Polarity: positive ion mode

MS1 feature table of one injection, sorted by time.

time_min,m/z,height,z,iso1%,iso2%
17.18,124.090,1.5e1,-,-,-
17.19,577.542,4.3e1,-,-,-
17.19,673.624,3.7e1,-,-,-
17.19,575.527,3.5e1,-,-,-
17.19,655.600,3.2e1,-,-,-
17.19,525.517,2.9e1,-,-,-
17.19,700.672,2.9e1,-,-,-
17.19,742.701,2.0e1,-,-,-
17.19,528.544,1.7e1,-,-,-
17.19,764.745,1.5e1,-,-,-
17.19,477.398,1.4e1,-,-,-
17.19,699.220,1.1e1,-,-,-
17.20,665.660,3.5e1,-,-,-
17.20,301.162,8.1e0,-,-,-
17.21,563.530,3.8e1,-,-,-
17.21,654.630,3.4e1,-,-,-
17.21,487.365,2.9e1,-,-,-
17.21,532.479,2.4e1,-,-,-
17.21,655.588,2.2e1,-,-,-
17.21,517.449,1.5e1,-,-,-
17.22,633.601,4.3e1,-,-,-
17.22,708.698,4.2e1,-,-,-
17.22,419.327,4.1e1,-,-,-
17.22,565.545,4.1e1,-,-,-
17.22,651.648,3.6e1,-,-,-
17.22,547.502,2.5e1,-,-,-
17.22,102.095,1.8e1,-,-,-
17.22,170.101,1.3e1,-,-,-
17.22,791.626,7.1e0,-,-,-
17.22,714.681,3.0e1,-,-,-
17.22,560.518,2.9e1,-,-,-
17.22,490.450,1.1e1,-,-,-
17.22,501.383,1.1e1,-,-,-
17.22,112.118,1.0e1,-,-,-
17.23,704.672,3.9e1,-,-,-
17.23,399.313,3.8e1,-,-,-
17.23,441.306,2.7e1,-,-,-
17.23,537.522,2.6e1,-,-,-
17.23,523.502,2.5e1,-,-,-
17.23,489.422,1.2e1,-,-,-
17.24,682.652,4.1e1,-,-,-
17.24,563.535,3.5e1,-,-,-
17.24,629.583,3.2e1,-,-,-
17.24,573.514,3.0e1,-,-,-
17.24,583.479,1.5e1,-,-,-
17.24,105.958,1.3e1,-,-,-
17.25,680.678,3.5e1,-,-,-
17.25,570.469,2.9e1,-,-,-
17.25,549.509,2.7e1,-,-,-
17.25,701.672,2.2e1,-,-,-
17.25,667.589,1.4e1,-,-,-
17.26,645.605,3.9e1,-,-,-
17.26,728.698,1.6e1,-,-,-
17.26,111.023,1.2e1,-,-,-
17.26,183.193,9.1e0,-,-,-
17.27,443.340,4.1e1,-,-,-
17.27,750.517,3.2e1,-,-,-
17.27,718.723,3.0e1,-,-,-
17.27,732.706,3.0e1,-,-,-
17.27,512.519,2.9e1,-,-,-
17.27,526.436,2.4e1,-,-,-
17.27,511.495,2.4e1,-,-,-
17.27,530.469,1.9e1,-,-,-
17.28,103.960,3.0e1,-,-,-
17.28,665.679,2.8e1,-,-,-
17.28,488.391,2.3e1,-,-,-
17.28,544.481,1.7e1,-,-,-
17.28,478.448,1.2e1,-,-,-
17.28,259.157,1.1e1,-,-,-
17.28,408.374,1.1e1,-,-,-
17.28,102.073,1.0e1,-,-,-
17.28,524.519,3.6e1,-,-,-
17.28,561.506,3.6e1,-,-,-
17.28,611.626,3.0e1,-,-,-
17.28,523.512,2.8e1,-,-,-
17.28,217.105,2.3e1,-,-,-
17.28,157.085,9.6e0,-,-,-
17.28,377.323,9.1e0,-,-,-
17.29,672.627,3.7e1,-,-,-
17.29,581.581,3.5e1,-,-,-
17.29,601.538,3.4e1,-,-,-
17.29,583.593,2.1e1,-,-,-
17.29,731.731,1.9e1,-,-,-
17.30,671.619,3.2e1,-,-,-
17.30,705.699,2.5e1,-,-,-
17.30,507.457,2.0e1,-,-,-
17.30,764.520,1.6e1,-,-,-
17.30,452.406,1.3e1,-,-,-
17.30,365.898,7.1e0,-,-,-
17.31,679.660,3.4e1,-,-,-
17.31,533.487,2.4e1,-,-,-
17.31,685.642,2.3e1,-,-,-
17.32,182.193,4.2e1,-,-,-
17.32,565.542,3.3e1,-,-,-
17.33,522.494,3.7e1,-,-,-
17.33,158.968,2.7e1,-,-,-
17.33,484.489,1.9e1,-,-,-
17.33,518.461,1.7e1,-,-,-
17.33,407.327,1.3e1,-,-,-
17.33,557.471,1.3e1,-,-,-
